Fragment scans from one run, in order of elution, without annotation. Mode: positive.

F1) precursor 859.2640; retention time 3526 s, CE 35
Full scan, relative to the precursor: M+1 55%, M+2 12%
271.0275 / 754, 272.2994 / 20, 313.0827 / 23, 323.1329 / 12, 349.1953 / 17, 432.9929 / 95, 475.0118 / 30, 501.1733 / 19, 519.2026 / 1000, 520.1564 / 24, 521.2263 / 18, 535.0908 / 11, 561.1595 / 16, 611.3133 / 76, 773.0651 / 14, 841.1960 / 28.

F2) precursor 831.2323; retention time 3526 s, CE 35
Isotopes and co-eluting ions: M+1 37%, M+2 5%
258.1270 / 14, 271.0997 / 18, 286.1442 / 92, 301.0422 / 1000, 519.0290 / 20.

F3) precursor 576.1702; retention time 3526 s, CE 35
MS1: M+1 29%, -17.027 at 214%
233.1033 / 48, 243.2531 / 57, 245.0870 / 93, 254.7920 / 111, 272.8297 / 49, 275.1802 / 46, 337.0161 / 79, 369.1828 / 35, 385.0742 / 35, 386.4026 / 35, 388.8688 / 96, 395.0238 / 504, 396.1586 / 1000, 424.4680 / 68, 428.2321 / 37, 429.1240 / 61, 433.2383 / 68, 435.2373 / 52, 440.2242 / 39, 452.5019 / 105, 454.0651 / 52, 473.1839 / 55, 486.7563 / 157, 489.5506 / 59, 496.2919 / 85, 503.1333 / 44, 516.1763 / 35, 519.4700 / 44, 524.0391 / 44, 531.1762 / 50, 533.3130 / 100, 540.7796 / 140, 547.6262 / 42, 549.7936 / 140, 558.5344 / 355, 559.5429 / 518.

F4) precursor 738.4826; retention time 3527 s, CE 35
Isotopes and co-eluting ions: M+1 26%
271.0406 / 771, 272.0688 / 1000, 273.1342 / 501, 274.1919 / 137, 293.0079 / 39, 310.1832 / 37, 315.2915 / 31, 322.7220 / 37, 336.9485 / 98, 341.3638 / 31, 353.3831 / 33, 366.9719 / 48, 398.2324 / 46, 425.0195 / 70, 433.9738 / 40, 436.3007 / 48, 442.2455 / 42, 454.9979 / 60, 468.9689 / 126, 478.1027 / 36, 489.5269 / 36, 490.2989 / 31, 504.1508 / 35, 519.2026 / 79, 520.1688 / 215, 521.1031 / 415, 522.2323 / 597, 530.4257 / 29, 546.2372 / 32, 605.2540 / 30, 606.2437 / 78, 652.1761 / 140, 683.2921 / 34, 694.2953 / 38, 702.6580 / 47, 720.3027 / 117.

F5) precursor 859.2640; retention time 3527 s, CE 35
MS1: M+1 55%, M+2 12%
269.2281 / 11, 270.9761 / 780, 272.1037 / 439, 273.3141 / 17, 313.0506 / 18, 314.1370 / 19, 349.2551 / 13, 409.3758 / 11, 433.1393 / 59, 434.0966 / 92, 475.3216 / 29, 476.2939 / 17, 502.1503 / 43, 519.1343 / 718, 520.0657 / 1000, 521.0817 / 33, 522.0537 / 27, 562.0477 / 43, 575.3638 / 14, 594.2089 / 23, 611.9491 / 156, 612.6075 / 10, 773.9737 / 22, 813.2817 / 26, 816.3063 / 16, 841.8323 / 59, 842.6641 / 16.

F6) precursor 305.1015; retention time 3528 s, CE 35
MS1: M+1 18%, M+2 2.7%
202.9880 / 1000.

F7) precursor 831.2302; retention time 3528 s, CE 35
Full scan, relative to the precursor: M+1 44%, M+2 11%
257.9853 / 15, 268.1011 / 14, 271.1745 / 18, 285.9676 / 84, 301.0855 / 1000, 519.1243 / 13, 583.2092 / 12.

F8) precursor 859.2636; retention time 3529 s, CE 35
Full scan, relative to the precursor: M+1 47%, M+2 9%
269.2475 / 13, 271.0280 / 707, 272.0641 / 400, 305.9225 / 13, 313.1706 / 34, 323.1421 / 23, 324.2245 / 13, 338.0973 / 11, 349.1896 / 10, 367.2369 / 12, 432.9859 / 38, 434.1740 / 36, 474.9402 / 14, 476.0930 / 26, 519.0927 / 708, 520.0993 / 1000, 521.0848 / 34, 522.0418 / 23, 535.0292 / 11, 593.0637 / 13, 594.1304 / 14, 611.8351 / 58, 612.4825 / 42, 774.1061 / 11, 841.1203 / 14, 842.2273 / 71.

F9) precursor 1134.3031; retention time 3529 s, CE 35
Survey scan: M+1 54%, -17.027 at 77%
336.3250 / 269, 394.7596 / 951, 425.0107 / 367, 442.1949 / 709, 479.1993 / 391, 516.4420 / 513, 633.4380 / 366, 761.0754 / 245, 809.6718 / 610, 886.9531 / 586, 936.6207 / 587, 953.0299 / 900, 971.4974 / 367, 972.2218 / 1000, 1014.1575 / 371, 1049.3423 / 838, 1090.4998 / 269, 1116.3705 / 244.

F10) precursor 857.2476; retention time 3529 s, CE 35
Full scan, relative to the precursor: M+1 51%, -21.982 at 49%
271.0761 / 672, 313.1861 / 20, 321.2269 / 12, 349.2270 / 14, 432.9429 / 76, 501.3044 / 18, 519.0780 / 1000, 543.2605 / 11, 561.0787 / 24, 573.1678 / 12, 591.0043 / 31, 609.0805 / 54, 724.8320 / 11, 813.0973 / 17, 838.6200 / 21, 839.2736 / 98.

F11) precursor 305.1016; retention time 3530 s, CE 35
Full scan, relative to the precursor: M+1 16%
202.9769 / 1000.

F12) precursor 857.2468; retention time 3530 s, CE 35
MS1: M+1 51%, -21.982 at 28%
271.1323 / 634, 313.1429 / 28, 349.0268 / 15, 433.0565 / 49, 475.2000 / 14, 501.1362 / 18, 519.1663 / 1000, 591.1707 / 20, 609.2897 / 54, 725.2482 / 12, 820.9756 / 17, 838.5578 / 21, 839.2379 / 80.

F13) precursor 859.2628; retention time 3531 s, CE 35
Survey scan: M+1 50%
271.0377 / 683, 272.1388 / 392, 287.2216 / 10, 305.8844 / 11, 313.1484 / 16, 314.2125 / 21, 348.9617 / 12, 350.0897 / 16, 379.2584 / 10, 433.1752 / 39, 434.0523 / 75, 519.0679 / 609, 520.1153 / 1000, 521.0056 / 59, 522.1060 / 30, 611.1854 / 28, 612.2130 / 96, 773.9572 / 10, 798.3433 / 10, 824.4555 / 10, 842.2483 / 118.

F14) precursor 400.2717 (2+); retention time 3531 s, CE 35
131.0186 / 62, 133.0920 / 26, 147.0046 / 442, 161.2049 / 22, 174.9842 / 55, 177.0938 / 26, 190.9019 / 156, 209.0691 / 20, 220.8099 / 21, 234.9599 / 54, 239.3691 / 19, 253.1071 / 45, 262.1509 / 40, 265.1468 / 54, 278.7178 / 18, 292.9365 / 111, 297.1611 / 104, 314.2383 / 173, 322.9192 / 77, 337.0175 / 77, 339.1898 / 21, 341.1618 / 174, 351.1277 / 18, 358.2397 / 591, 381.0686 / 108, 382.4362 / 136, 383.2079 / 235, 385.2320 / 435, 390.8638 / 22, 424.9645 / 35, 428.9990 / 99, 442.5315 / 27, 446.2463 / 1000, 473.1263 / 51, 490.2446 / 526, 534.2609 / 125.

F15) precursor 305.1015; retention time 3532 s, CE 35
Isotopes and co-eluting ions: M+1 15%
202.9871 / 1000.

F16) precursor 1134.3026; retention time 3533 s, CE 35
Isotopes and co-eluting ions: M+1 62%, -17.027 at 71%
448.2169 / 441, 789.3472 / 229, 862.8857 / 255, 930.9293 / 255, 935.7162 / 415, 951.4808 / 487, 971.5051 / 542, 982.4941 / 1000, 1097.4312 / 801, 1116.5496 / 743.

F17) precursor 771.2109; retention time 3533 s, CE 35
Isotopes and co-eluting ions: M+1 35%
258.0916 / 14, 271.0690 / 1000, 286.1300 / 26, 301.1503 / 258, 609.1380 / 11, 639.1099 / 14, 753.3489 / 11.

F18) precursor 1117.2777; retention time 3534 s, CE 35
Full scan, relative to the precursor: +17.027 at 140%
449.3149 / 121, 581.3593 / 77, 587.2761 / 236, 599.0330 / 131, 617.2659 / 1000, 745.8906 / 159, 793.4767 / 92, 923.7562 / 97, 937.1987 / 77, 953.3439 / 161, 955.1337 / 369, 1035.5916 / 185, 1056.4307 / 130.

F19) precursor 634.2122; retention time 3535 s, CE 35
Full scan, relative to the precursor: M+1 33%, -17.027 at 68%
271.1145 / 232, 291.2845 / 44, 299.2263 / 44, 308.2031 / 36, 313.1625 / 62, 372.3296 / 47, 374.1910 / 36, 384.9767 / 78, 413.2133 / 42, 416.6959 / 65, 434.0822 / 49, 441.4000 / 73, 451.9283 / 176, 452.8487 / 236, 479.3181 / 73, 487.3372 / 66, 492.4376 / 96, 504.5931 / 69, 509.2116 / 46, 519.2047 / 86, 526.4173 / 96, 545.2999 / 81, 546.2487 / 55, 548.2803 / 60, 552.1903 / 62, 567.1553 / 159, 572.6886 / 62, 575.4350 / 68, 587.2697 / 187, 591.6740 / 49, 598.2332 / 81, 601.8672 / 52, 602.6354 / 60, 614.4734 / 70, 615.5701 / 292, 616.3234 / 1000.

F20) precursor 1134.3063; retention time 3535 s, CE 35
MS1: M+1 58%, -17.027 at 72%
419.2338 / 638, 494.6607 / 489, 577.0697 / 405, 704.1956 / 939, 759.0284 / 274, 787.6127 / 829, 788.5968 / 557, 789.5151 / 574, 790.4037 / 640, 843.5844 / 298, 866.6995 / 317, 935.5002 / 833, 952.6982 / 232, 971.3212 / 446, 972.4606 / 721, 999.2078 / 295, 1001.8169 / 533, 1002.9645 / 1000, 1035.6395 / 232.

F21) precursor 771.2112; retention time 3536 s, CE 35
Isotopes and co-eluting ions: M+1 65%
271.0756 / 1000, 285.9943 / 16, 301.1534 / 153.

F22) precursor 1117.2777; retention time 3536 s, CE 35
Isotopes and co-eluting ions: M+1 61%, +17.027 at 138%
338.2054 / 75, 449.4326 / 65, 543.1141 / 38, 571.3758 / 35, 587.1317 / 31, 599.0872 / 337, 599.6971 / 58, 617.1162 / 1000, 679.3505 / 31, 712.7301 / 59, 868.1466 / 31, 937.3890 / 46, 941.1471 / 27, 955.4042 / 73, 1017.5798 / 27.

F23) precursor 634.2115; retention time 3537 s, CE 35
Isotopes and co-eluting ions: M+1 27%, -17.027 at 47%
259.3177 / 42, 270.7075 / 54, 288.2013 / 41, 308.1740 / 76, 337.2149 / 35, 345.3039 / 31, 350.6587 / 34, 399.3884 / 55, 413.1277 / 41, 433.2480 / 30, 452.9443 / 118, 468.3411 / 46, 471.7704 / 68, 479.2711 / 62, 500.3017 / 30, 508.1950 / 32, 509.4475 / 71, 530.1511 / 29, 544.4110 / 29, 551.3199 / 65, 553.3604 / 65, 567.7657 / 39, 570.8740 / 29, 578.0240 / 29, 581.5056 / 55, 587.3832 / 46, 596.3516 / 29, 598.2641 / 118, 601.3768 / 100, 603.1404 / 67, 605.2169 / 30, 606.1780 / 44, 606.9532 / 29, 615.5389 / 562, 616.3803 / 1000, 617.2877 / 96.

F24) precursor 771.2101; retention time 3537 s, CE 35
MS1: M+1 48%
271.0290 / 1000, 301.1097 / 97, 753.1177 / 22.

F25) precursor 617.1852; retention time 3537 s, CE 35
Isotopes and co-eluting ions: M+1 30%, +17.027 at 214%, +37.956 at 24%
193.1918 / 30, 232.0891 / 29, 311.2889 / 38, 315.1668 / 61, 331.2532 / 118, 356.3541 / 27, 381.1678 / 26, 404.1147 / 24, 405.1610 / 49, 418.3784 / 43, 443.3207 / 25, 446.0854 / 29, 455.3747 / 73, 475.3740 / 32, 476.1176 / 27, 478.3868 / 58, 483.2596 / 40, 487.2368 / 28, 498.0328 / 27, 525.8639 / 77, 537.3550 / 41, 545.2538 / 60, 557.1960 / 31, 565.1721 / 31, 571.2109 / 43, 573.2610 / 390, 581.3693 / 99, 582.2661 / 25, 583.4189 / 91, 584.5836 / 31, 585.3920 / 61, 587.1826 / 34, 589.2383 / 39, 599.3481 / 1000, 600.4498 / 35, 607.7715 / 26.

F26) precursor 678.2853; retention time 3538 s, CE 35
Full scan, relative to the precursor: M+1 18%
203.1950 / 68, 271.2800 / 60, 285.9581 / 40, 309.0590 / 47, 311.2499 / 126, 314.2610 / 51, 315.0305 / 111, 322.1094 / 70, 328.2098 / 82, 337.0386 / 40, 346.0333 / 51, 367.0982 / 40, 368.9692 / 90, 391.1611 / 51, 410.2440 / 108, 428.2458 / 91, 429.3676 / 80, 430.4167 / 49, 431.2571 / 82, 438.3065 / 217, 449.2852 / 44, 456.2293 / 201, 457.1143 / 67, 513.2849 / 789, 530.6174 / 297, 531.2424 / 1000, 548.6204 / 192, 549.3314 / 542, 560.2226 / 43, 578.3174 / 51, 585.2635 / 75, 603.3651 / 360, 631.7049 / 45, 642.2904 / 82, 646.2120 / 85, 660.0960 / 794.

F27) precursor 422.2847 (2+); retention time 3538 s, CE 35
147.0276 / 242, 174.9754 / 20, 191.0714 / 66, 234.7800 / 65, 237.0499 / 16, 253.1729 / 24, 278.4984 / 39, 292.8232 / 20, 297.2166 / 64, 314.1624 / 74, 322.8887 / 28, 336.2482 / 15, 337.2142 / 40, 341.1195 / 67, 358.1731 / 323, 366.3957 / 14, 380.9513 / 73, 385.1413 / 159, 386.1880 / 16, 394.8181 / 15, 398.1605 / 31, 402.2627 / 858, 403.1712 / 23, 404.2306 / 81, 405.1797 / 19, 412.9768 / 19, 429.1873 / 138, 442.2064 / 35, 446.2350 / 1000, 468.9863 / 25, 473.2265 / 105, 486.4050 / 29, 490.3366 / 754, 530.3644 / 22, 534.2712 / 281, 578.4568 / 17.

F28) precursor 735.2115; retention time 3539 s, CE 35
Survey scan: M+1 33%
217.1000 / 13, 271.0261 / 1000, 433.1385 / 44, 475.1343 / 34, 487.2434 / 50, 501.1238 / 21, 519.1916 / 524, 649.0229 / 76, 691.1690 / 12, 716.5771 / 10, 717.2806 / 17.

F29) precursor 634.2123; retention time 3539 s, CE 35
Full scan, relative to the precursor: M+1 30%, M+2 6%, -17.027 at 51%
253.0154 / 74, 271.1479 / 104, 272.2196 / 69, 288.3006 / 68, 288.9710 / 56, 308.2897 / 96, 309.2665 / 62, 418.8895 / 62, 426.7657 / 91, 427.4384 / 105, 432.4000 / 62, 434.7365 / 70, 439.1760 / 110, 447.1305 / 79, 462.3141 / 56, 492.3453 / 122, 496.3118 / 77, 502.6003 / 134, 509.2265 / 312, 511.2453 / 96, 515.5944 / 54, 552.3303 / 152, 566.2856 / 59, 567.2851 / 70, 572.3477 / 67, 574.3828 / 78, 580.5519 / 82, 585.9008 / 148, 589.3772 / 69, 591.3699 / 90, 598.2664 / 309, 601.4743 / 53, 612.0110 / 71, 615.2621 / 776, 616.2888 / 1000, 622.0816 / 130.

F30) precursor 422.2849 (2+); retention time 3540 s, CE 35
146.9922 / 273, 177.0305 / 20, 190.9553 / 93, 209.0880 / 36, 234.7993 / 32, 253.1320 / 49, 264.9433 / 29, 269.4592 / 23, 278.4550 / 28, 293.0056 / 25, 297.1672 / 96, 314.2233 / 81, 321.1769 / 16, 323.0318 / 34, 336.9769 / 40, 341.2635 / 156, 358.3319 / 273, 360.9509 / 14, 381.0433 / 55, 385.0719 / 124, 398.3548 / 29, 402.3207 / 776, 403.4586 / 26, 404.3803 / 40, 411.1701 / 14, 429.1003 / 100, 446.3148 / 1000, 473.2294 / 59, 486.3532 / 35, 490.3096 / 757, 513.3295 / 19, 517.4922 / 35, 530.3815 / 35, 534.2964 / 359, 578.3419 / 42, 826.3792 / 23.

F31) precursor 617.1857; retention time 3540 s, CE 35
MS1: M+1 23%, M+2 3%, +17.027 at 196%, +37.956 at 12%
265.1783 / 29, 271.1415 / 91, 295.0349 / 26, 301.0980 / 24, 315.2694 / 35, 325.0791 / 26, 359.1951 / 26, 388.2723 / 27, 404.1190 / 28, 429.2521 / 50, 449.2239 / 33, 452.7231 / 43, 454.9567 / 94, 464.0928 / 75, 468.6786 / 47, 469.2878 / 41, 473.0353 / 32, 528.4469 / 24, 533.2900 / 60, 534.5800 / 39, 536.0983 / 118, 537.1536 / 81, 542.3815 / 43, 555.4229 / 65, 571.2277 / 144, 573.0254 / 160, 573.6299 / 83, 581.2611 / 51, 582.4658 / 43, 583.5232 / 87, 584.5872 / 93, 585.3850 / 62, 591.7972 / 30, 598.2294 / 204, 599.2706 / 1000, 600.0884 / 48.

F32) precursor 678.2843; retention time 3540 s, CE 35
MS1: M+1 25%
203.2469 / 64, 205.2598 / 26, 212.0065 / 34, 216.8810 / 31, 271.3350 / 23, 309.1729 / 44, 311.0974 / 65, 314.9538 / 98, 328.2686 / 56, 336.1898 / 22, 337.2034 / 24, 338.3315 / 33, 349.0886 / 28, 363.0477 / 34, 369.2017 / 22, 385.2190 / 32, 391.2475 / 27, 410.2074 / 131, 412.3851 / 60, 420.4630 / 22, 427.7773 / 28, 438.0616 / 149, 456.2654 / 115, 495.3145 / 49, 512.0452 / 31, 513.2491 / 416, 531.0833 / 1000, 549.1392 / 409, 585.2725 / 93, 603.1883 / 396, 618.2817 / 27, 628.1835 / 22, 642.3499 / 158, 645.6819 / 23, 646.3137 / 46, 660.1823 / 528.

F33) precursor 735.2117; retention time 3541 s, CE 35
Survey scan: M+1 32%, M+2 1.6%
217.0102 / 15, 271.0451 / 1000, 313.2060 / 17, 433.2057 / 48, 475.0612 / 19, 487.1869 / 47, 501.0549 / 16, 519.0612 / 494, 649.0857 / 77, 691.0375 / 14, 717.1461 / 18.

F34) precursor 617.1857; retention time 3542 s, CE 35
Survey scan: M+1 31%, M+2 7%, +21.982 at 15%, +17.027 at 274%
285.1161 / 79, 291.1983 / 65, 315.2119 / 98, 347.2629 / 50, 355.3370 / 104, 395.3214 / 102, 405.2435 / 51, 410.7379 / 39, 415.8317 / 44, 423.0663 / 38, 448.4224 / 120, 463.6674 / 41, 466.3407 / 53, 472.1853 / 62, 477.8300 / 41, 481.3365 / 89, 481.9898 / 47, 529.5023 / 94, 534.9122 / 61, 535.7008 / 92, 536.4119 / 45, 545.3934 / 79, 550.9802 / 88, 555.2483 / 76, 563.2337 / 65, 571.5685 / 46, 573.1973 / 157, 580.1156 / 53, 581.3443 / 117, 582.3654 / 95, 583.4033 / 68, 584.4815 / 57, 585.4433 / 213, 599.2186 / 1000, 601.3354 / 64, 603.5738 / 65.

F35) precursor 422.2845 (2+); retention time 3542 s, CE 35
147.0272 / 288, 190.8268 / 81, 234.7394 / 35, 253.1667 / 27, 265.2831 / 18, 276.9784 / 16, 278.7124 / 41, 287.4205 / 28, 288.0538 / 18, 292.8046 / 48, 297.1423 / 68, 314.1325 / 73, 322.8284 / 40, 336.8470 / 73, 341.1099 / 88, 358.1680 / 267, 367.0906 / 20, 376.3543 / 24, 380.7788 / 50, 385.2405 / 124, 402.1530 / 738, 403.3620 / 17, 404.2753 / 53, 404.9495 / 19, 412.8535 / 15, 429.2361 / 72, 442.2625 / 34, 446.2386 / 1000, 473.2376 / 68, 486.1159 / 29, 490.2332 / 946, 517.4698 / 61, 530.2723 / 63, 534.2711 / 521, 578.2985 / 100, 826.5564 / 20.

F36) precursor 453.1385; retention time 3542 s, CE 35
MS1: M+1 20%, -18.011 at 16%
146.9260 / 1000, 165.0657 / 47, 169.0814 / 35, 181.1208 / 15, 187.0626 / 101, 190.9292 / 15, 205.1015 / 16, 209.0287 / 75, 210.8902 / 15, 231.0631 / 61, 251.2626 / 20, 253.1926 / 68, 255.0749 / 98, 259.0919 / 26, 271.0706 / 117, 273.1292 / 18, 285.0549 / 15, 287.1584 / 85, 291.0929 / 222, 309.0223 / 219, 347.1618 / 23, 351.1678 / 380, 354.1286 / 18, 370.8172 / 53, 372.2036 / 26, 389.0940 / 29, 392.4808 / 26, 395.1025 / 27, 404.1805 / 43, 405.2927 / 26, 407.2965 / 52, 417.2608 / 88, 421.0624 / 18, 434.3685 / 157, 435.1194 / 434, 443.6787 / 57.

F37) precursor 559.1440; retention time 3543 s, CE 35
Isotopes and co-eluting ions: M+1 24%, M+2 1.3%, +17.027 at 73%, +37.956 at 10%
213.0342 / 206, 230.8869 / 377, 273.0490 / 137, 295.2422 / 202, 311.0872 / 490, 325.1101 / 229, 340.9103 / 225, 376.8635 / 342, 379.4274 / 217, 394.8101 / 993, 395.8947 / 417, 396.9696 / 310, 405.2369 / 202, 411.3262 / 181, 419.4157 / 138, 421.4857 / 231, 424.9763 / 171, 457.2264 / 214, 458.1081 / 167, 467.3377 / 124, 471.4107 / 417, 477.4053 / 205, 478.0793 / 356, 488.4373 / 132, 493.3935 / 259, 499.7028 / 327, 515.2031 / 213, 517.1382 / 155, 522.5163 / 263, 523.2902 / 270, 524.3652 / 299, 525.2309 / 149, 531.3836 / 172, 534.2863 / 219, 540.7283 / 1000, 550.2278 / 295.

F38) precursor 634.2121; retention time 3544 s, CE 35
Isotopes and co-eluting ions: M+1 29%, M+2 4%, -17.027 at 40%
204.9123 / 126, 254.9831 / 133, 270.9164 / 281, 280.2748 / 94, 311.0155 / 109, 345.1043 / 61, 375.7733 / 83, 387.3199 / 67, 400.1224 / 55, 409.3379 / 60, 416.8893 / 73, 420.2206 / 69, 424.3103 / 60, 434.2507 / 52, 450.1033 / 58, 452.7906 / 299, 453.8812 / 52, 468.1799 / 465, 472.0360 / 54, 482.2935 / 181, 489.0137 / 52, 503.1716 / 275, 506.0980 / 94, 531.2558 / 96, 545.1398 / 127, 554.2321 / 143, 559.7061 / 212, 573.5842 / 174, 576.6030 / 77, 581.4168 / 53, 591.1313 / 288, 599.3906 / 132, 600.0496 / 79, 603.1779 / 190, 617.1555 / 1000, 618.1870 / 94.

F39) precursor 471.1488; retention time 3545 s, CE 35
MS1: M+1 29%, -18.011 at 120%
140.9653 / 72, 169.1371 / 87, 194.0229 / 100, 207.2249 / 86, 237.1313 / 82, 251.1153 / 60, 253.0688 / 90, 255.2321 / 94, 257.0684 / 176, 265.0582 / 312, 282.8674 / 61, 284.2568 / 65, 295.0788 / 64, 307.0289 / 108, 332.9562 / 64, 338.9903 / 176, 340.7755 / 131, 363.3854 / 217, 367.3751 / 68, 369.3719 / 79, 397.3026 / 60, 400.2249 / 79, 404.9818 / 57, 410.2599 / 93, 411.3758 / 302, 419.2436 / 83, 422.4657 / 75, 426.3169 / 77, 427.2669 / 236, 435.0722 / 117, 446.4373 / 150, 453.1875 / 1000, 456.4856 / 91, 457.8238 / 118, 461.5612 / 61, 462.5488 / 86.

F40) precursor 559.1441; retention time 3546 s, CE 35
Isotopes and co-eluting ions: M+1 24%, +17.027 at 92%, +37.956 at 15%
230.9986 / 121, 235.0543 / 63, 311.2781 / 316, 312.0170 / 97, 314.2560 / 67, 317.3277 / 81, 328.2922 / 77, 329.0585 / 109, 346.3477 / 70, 363.3423 / 80, 367.1709 / 84, 382.3817 / 70, 387.1770 / 107, 391.1599 / 242, 394.1876 / 157, 394.9569 / 1000, 405.3289 / 63, 407.9549 / 87, 429.3519 / 76, 459.2479 / 61, 461.1621 / 89, 468.3914 / 151, 477.7115 / 336, 483.1459 / 70, 485.4865 / 60, 493.5041 / 138, 499.4915 / 86, 509.2030 / 120, 512.8580 / 97, 515.6564 / 341, 523.5304 / 157, 526.2996 / 167, 531.6746 / 68, 540.8627 / 797, 541.5020 / 303, 544.3857 / 98.

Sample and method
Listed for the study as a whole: Petroselinum crispum, blank sample
MS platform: LTQ-FT (Thermo Fisher Scientific)
Run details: cultivar: Paramount; organism: Petroselinum crispum; tissue: shoot; treatment: greenhouse grown, 34S labeled
Dataset: LC-MS analysis of parsley
